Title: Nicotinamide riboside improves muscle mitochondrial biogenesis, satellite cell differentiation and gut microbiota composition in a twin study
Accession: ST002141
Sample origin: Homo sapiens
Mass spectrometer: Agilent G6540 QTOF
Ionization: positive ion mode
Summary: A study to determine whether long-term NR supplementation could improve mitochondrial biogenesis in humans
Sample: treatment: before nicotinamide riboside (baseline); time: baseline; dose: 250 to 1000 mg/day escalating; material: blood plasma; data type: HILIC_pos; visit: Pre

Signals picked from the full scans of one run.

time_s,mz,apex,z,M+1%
269,263.140,1.2e3,-,-
269,266.223,5.5e2,-,-
269,312.328,4.9e2,-,-
269,196.146,4.6e2,-,-
269,615.485,4.3e2,-,-
269,162.122,4.0e2,-,-
270,122.054,6.4e2,-,-
270,165.111,4.2e2,-,-
270,381.342,4.1e2,-,-
270,202.182,4.0e2,-,-
271,175.108,9.4e2,-,-
271,600.471,6.2e2,-,-
271,312.325,6.0e2,-,-
271,208.135,5.5e2,-,-
271,225.125,4.1e2,-,-
271,195.123,2.4e3,-,-
271,295.213,4.6e2,-,-
272,283.176,5.4e2,-,-
272,794.548,8.8e2,1,68
272,469.437,6.4e2,-,-
272,173.079,5.9e2,-,-
272,676.364,5.4e2,-,-
272,312.159,5.3e2,-,-
272,249.152,5.0e2,-,-
272,385.348,4.1e2,-,-
273,337.143,1.6e3,1,20
273,644.401,8.1e2,-,-
273,244.190,7.3e2,-,-
273,584.470,6.7e2,-,-
273,309.298,5.2e2,-,-
273,196.022,4.0e2,-,-
273,396.357,4.0e2,-,-
274,408.179,8.7e2,-,-
274,241.156,7.9e2,-,-
274,394.166,7.0e2,-,-
274,199.130,5.8e2,-,-
274,244.263,4.1e2,-,-
274,239.149,1.0e3,-,-
274,237.169,8.6e2,-,-
274,251.183,5.2e2,-,-
